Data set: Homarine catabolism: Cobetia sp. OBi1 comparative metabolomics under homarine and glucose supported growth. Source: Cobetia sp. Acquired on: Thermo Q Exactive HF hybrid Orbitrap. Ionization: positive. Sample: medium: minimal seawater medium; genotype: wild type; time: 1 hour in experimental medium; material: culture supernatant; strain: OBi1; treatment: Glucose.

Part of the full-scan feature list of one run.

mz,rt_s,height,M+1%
162.092,119,3.0e5,-
154.087,119,2.5e5,-
198.055,120,6.0e5,13
102.092,121,7.0e5,-
198.149,121,4.6e5,13
167.107,121,4.3e5,11
248.186,121,3.7e5,13
216.160,121,2.9e5,-
185.118,121,2.4e5,-
261.218,121,2.3e5,-
148.076,121,2.2e5,-
239.149,122,2.8e6,11
256.176,122,1.2e6,11
226.050,122,6.9e5,15
112.076,122,4.2e5,-
183.056,122,2.3e5,18
284.207,122,1.7e5,-
200.071,123,2.7e6,16
94.066,123,9.2e5,-
125.083,123,1.9e5,-
214.050,124,1.9e6,-
138.092,124,4.1e5,16
172.133,124,3.1e5,15
140.107,124,1.9e5,-
100.076,125,9.7e6,5
190.050,125,4.9e5,14
191.046,125,1.9e5,-
117.103,125,5.2e5,-
257.027,125,3.4e5,15
80.050,125,3.0e5,-
152.128,125,2.8e5,-
174.055,126,9.3e6,11
239.016,126,1.7e5,-
155.118,127,7.3e5,12
115.089,127,3.5e5,-
98.097,127,2.1e5,-
97.065,127,2.1e5,-
114.092,128,9.1e7,6
195.123,128,6.6e6,8
227.176,128,2.5e6,15
212.150,128,1.2e6,11
96.081,128,6.4e5,-
240.181,128,4.5e5,-
157.076,128,3.6e5,-
364.073,128,2.6e5,-
174.113,128,1.8e5,-
133.086,128,1.6e5,-
160.076,129,2.1e5,-
94.029,129,2.1e5,-
140.034,130,7.0e6,6
122.024,130,2.1e6,6
163.051,130,5.6e5,-
188.071,130,4.8e5,14
72.082,131,4.5e5,-
211.145,132,3.3e5,-
201.066,133,1.6e6,14
131.061,133,9.2e5,11
199.051,133,7.6e5,14
280.176,133,1.8e5,-
146.060,134,2.2e6,8
121.040,134,7.8e5,-
158.118,134,4.9e5,-
124.076,134,4.4e5,-
184.134,134,4.3e5,-
132.102,134,4.0e5,-
155.107,134,1.9e5,-
166.050,134,1.9e5,-
174.055,134,4.3e7,10
138.055,134,6.5e6,8
151.097,134,5.6e6,5
190.050,134,4.1e6,11
202.181,134,3.6e6,12
168.123,134,2.9e6,7
152.071,134,2.3e6,8
110.061,134,2.0e6,6
314.186,134,1.7e6,-
187.051,134,1.1e6,10
189.066,134,1.1e6,11
164.035,134,1.0e6,-
359.243,134,9.9e5,-
135.097,134,9.1e5,15
216.066,134,9.0e5,-
315.191,134,7.1e5,27
196.155,134,6.9e5,-
192.096,134,6.9e5,-
421.093,134,6.8e5,30
142.123,134,6.0e5,-
171.056,134,5.9e5,13
225.066,134,4.9e5,-
217.061,134,4.7e5,-
213.066,134,4.7e5,-
360.249,134,4.7e5,25
130.087,134,4.6e5,-
187.145,134,4.4e5,-
89.060,134,4.1e5,-
215.045,134,3.9e5,-
168.102,134,3.8e5,-
125.071,134,3.6e5,-
242.045,134,3.5e5,-
223.087,134,3.4e5,25
98.061,134,3.3e5,-
172.040,134,3.1e5,-
156.102,134,3.1e5,-
214.061,134,3.0e5,-
241.061,134,2.8e5,-
196.097,134,2.8e5,-
172.097,134,2.7e5,-
267.077,134,2.6e5,-
197.129,134,2.5e5,-
193.103,134,2.4e5,-
191.046,134,2.3e5,-
127.087,134,2.3e5,-
200.128,134,2.2e5,-
230.045,134,2.1e5,-
100.113,134,2.0e5,-
164.071,134,2.0e5,-
313.179,134,1.9e5,-
91.055,134,1.9e5,-
178.087,134,1.8e5,-
186.055,134,1.8e5,-
240.077,134,1.8e5,-
198.113,134,1.7e5,-
118.087,134,1.7e5,-
107.086,134,1.6e5,-
150.055,135,2.4e6,9
124.087,135,1.6e6,7
88.040,135,1.2e6,-
188.129,135,1.1e6,-
186.113,135,1.1e6,12
150.076,135,8.9e5,-
233.186,135,8.1e5,-
175.051,135,7.5e5,-
197.071,135,6.4e5,11
71.061,135,4.2e5,-
144.102,135,4.0e5,-
125.083,135,4.0e5,-
270.155,135,3.3e5,-
124.112,135,3.3e5,-
253.129,135,3.0e5,-
161.071,135,2.7e5,-
163.039,135,2.3e5,-
195.134,135,2.0e5,-
125.096,135,1.7e5,-
240.066,135,1.6e5,-
98.072,136,2.2e5,-
156.045,136,2.2e5,-
89.108,137,1.7e5,-
342.170,138,2.5e5,-
86.061,140,3.6e5,-
477.206,140,2.7e5,20
499.188,140,1.7e5,-
277.062,141,4.6e5,12
122.082,141,3.3e5,-
261.088,143,9.4e5,8
173.071,144,7.5e5,10
234.078,144,1.8e5,-
146.981,145,1.6e6,-
297.160,146,3.1e5,-
237.912,147,1.8e5,-
144.982,148,3.5e6,5
233.915,148,1.0e6,5
353.937,148,8.7e5,5
411.990,148,3.3e5,-
89.072,148,3.0e5,-
172.076,149,9.4e5,-
72.082,149,4.4e5,6
116.107,149,2.9e5,-
398.995,150,1.7e5,-
124.087,153,3.0e5,-
124.040,154,1.8e7,7
146.060,154,1.3e6,-
148.059,155,3.0e5,-
100.076,158,4.5e5,-
123.056,158,1.8e5,-
147.056,159,3.4e6,-
122.024,160,3.6e5,8
61.040,161,2.6e5,-
96.045,164,6.2e6,6
140.035,164,4.6e5,-
97.040,164,4.1e5,-
72.082,164,3.8e5,-
119.061,164,2.7e5,-
97.049,166,3.0e5,-
72.082,169,4.1e5,7
69.046,169,2.7e5,-
120.056,175,9.3e5,-
130.087,175,8.2e5,8
148.097,181,1.9e5,-
72.082,191,3.9e5,-
115.123,192,2.6e5,9
74.061,194,2.9e5,-
130.006,197,2.2e5,-
144.077,198,1.9e5,-
100.076,203,3.3e5,-
235.072,204,3.9e5,18
61.041,206,2.2e5,-
170.082,208,1.4e6,10
152.071,208,2.2e5,11
354.099,208,1.7e5,-
100.076,210,4.2e5,-
324.077,210,2.1e5,-
112.062,210,2.0e5,-
72.082,211,4.7e5,5
111.056,212,1.7e5,-
97.040,220,5.5e5,6
116.071,221,3.8e6,5
150.113,224,6.4e5,7
98.061,224,2.4e5,-
71.061,231,2.8e5,-
173.092,233,4.4e5,-
109.077,233,2.2e5,-
284.197,234,2.9e5,-
155.082,234,2.5e5,-
110.061,236,1.0e6,7
100.076,236,5.6e5,-
230.248,236,1.9e5,-
146.081,239,1.4e6,7
61.040,240,2.7e5,-
269.035,243,3.6e5,-
296.046,244,3.3e6,-
241.102,244,5.5e5,-
194.085,244,3.7e5,-
70.066,248,2.4e5,-
284.164,252,1.4e6,11
88.076,252,9.0e6,5
338.057,252,4.4e5,9
122.082,252,2.6e5,-
139.050,254,4.5e5,8
70.066,254,3.1e5,-
292.015,255,1.7e5,-
276.196,256,7.4e5,17
239.106,257,1.2e7,9
212.096,257,3.7e6,8
265.004,257,4.7e5,-
144.077,257,3.6e5,7
338.342,258,1.0e6,23
268.015,259,3.6e5,-
71.061,259,2.6e5,-
250.988,261,4.1e6,2
239.139,261,4.7e5,17
383.154,261,2.9e5,16
70.066,261,2.7e5,-
72.082,262,3.7e5,-
163.051,264,1.3e6,8
190.050,264,4.4e5,-
181.102,264,3.0e5,-
112.062,265,2.1e6,4
86.061,266,2.4e5,-
110.061,276,4.4e5,-
120.102,279,2.1e5,-
61.040,283,2.6e5,-
309.041,285,8.4e5,-
341.104,285,5.0e5,-
189.066,286,5.9e5,-
136.062,287,2.7e5,-
96.045,288,5.1e7,6
128.131,289,2.1e5,-
97.042,290,2.0e5,-
94.066,291,1.2e6,-
174.137,292,3.7e5,-
111.092,292,7.0e5,-
130.159,292,6.2e5,-
124.087,292,6.1e5,-
354.099,293,2.2e5,-
202.098,304,1.7e5,-
140.034,306,2.0e5,-
164.046,306,1.7e5,-
145.097,307,3.8e5,-
100.076,307,3.5e5,-
87.056,308,1.8e5,-
143.084,309,1.8e5,-
128.071,310,2.0e5,-
143.084,314,5.6e5,-
97.085,317,4.0e5,-
125.083,319,2.1e5,-
84.064,323,1.7e5,-
97.085,323,5.9e5,-
114.092,324,2.7e5,-
136.051,325,6.2e5,-
124.040,325,1.9e5,-
144.066,326,2.9e5,-
113.108,327,5.8e5,-
162.055,328,4.5e5,-
116.107,328,3.2e5,-
97.085,329,7.7e5,-
132.102,331,3.1e5,-
102.092,332,1.8e5,-
139.051,333,9.5e5,-
97.085,335,9.7e5,8
141.074,336,9.1e7,5
142.080,336,2.7e7,8
199.127,336,2.8e6,-
94.066,336,1.7e6,8
138.055,336,1.4e6,-
200.134,336,9.1e5,11
111.092,336,6.0e5,-
92.038,338,1.6e6,-
140.068,338,3.7e5,-
339.265,338,2.3e5,-
98.091,341,3.0e5,-
75.101,347,1.6e5,-
61.040,351,6.6e5,-
137.046,371,1.9e5,-
112.062,373,2.9e5,-
95.061,373,2.2e5,-
71.061,373,2.2e5,-
124.087,377,6.2e5,-
110.061,377,3.7e5,-
190.050,378,6.9e5,-
96.045,379,3.5e5,-
125.083,379,1.8e5,-
90.092,383,2.7e5,-
60.065,383,2.2e5,-
110.061,386,3.9e5,-
96.045,390,3.9e5,-
162.113,390,2.2e5,10
115.123,390,1.9e5,-
72.082,392,3.0e5,7
71.061,393,2.0e5,-
72.082,396,2.8e5,-
140.034,398,1.0e6,-
164.092,398,2.5e5,-
135.056,398,2.2e5,9
110.061,401,3.8e5,-
148.097,402,1.8e5,-
127.073,402,2.1e5,-
96.045,405,3.5e5,-
122.082,407,3.2e5,-
60.065,407,2.4e5,-
110.061,409,3.8e5,-
96.045,410,3.6e5,-
127.073,417,4.5e5,-
100.076,420,2.7e5,-
149.024,421,8.5e5,-
125.083,421,1.8e5,-
117.049,422,6.8e6,2
163.050,422,4.7e5,-
116.052,422,1.8e5,-
355.148,422,1.7e5,-
133.099,423,9.0e5,7
189.066,423,3.7e5,11
233.090,423,2.7e5,-
118.123,424,4.0e5,10
87.094,424,3.1e5,-
209.013,429,3.1e5,-
190.050,430,1.3e6,-
230.049,430,3.4e5,-
114.092,430,2.8e5,-
106.087,430,2.6e5,-
122.082,433,5.0e5,-
178.987,433,3.3e5,-
183.016,434,2.8e5,-
119.992,434,1.8e5,-
118.087,435,6.6e5,-
84.064,436,1.7e5,-
181.012,437,6.9e7,3
94.066,437,9.0e5,-
110.061,437,4.4e5,-
60.065,437,3.5e5,-
180.008,438,1.2e6,-
207.018,438,8.4e5,-
239.065,438,2.0e5,-
112.040,439,3.4e5,-
194.998,439,1.9e5,-
139.988,440,3.5e5,-
164.046,440,2.2e5,-
139.050,442,2.6e5,12
191.090,443,3.4e5,-
208.116,443,3.1e5,11
70.066,443,2.3e5,-
111.067,444,1.9e5,-
193.002,444,5.0e5,-
124.100,445,1.9e7,-
118.087,445,1.1e6,5
113.108,445,5.0e5,9
123.097,445,4.6e5,-
144.077,445,3.3e5,-
182.154,445,2.2e5,-
123.103,445,1.9e5,-
177.055,446,2.8e5,-
111.067,446,1.8e5,-
185.069,449,1.7e5,-
166.050,453,2.4e5,13
127.051,453,2.0e5,-
70.066,454,2.0e5,-
140.034,455,1.6e6,-
110.061,459,3.7e5,-
477.206,459,3.0e5,-
239.106,460,1.4e7,9
297.159,460,4.7e5,14
139.988,460,2.7e5,6
139.143,465,3.0e5,9
284.164,467,6.1e5,-
81.045,467,2.4e5,-
127.051,467,1.2e6,6
110.061,467,4.0e5,-
342.170,471,3.8e5,17
100.076,472,2.6e5,-
95.025,473,2.4e5,-
113.035,474,1.7e5,-
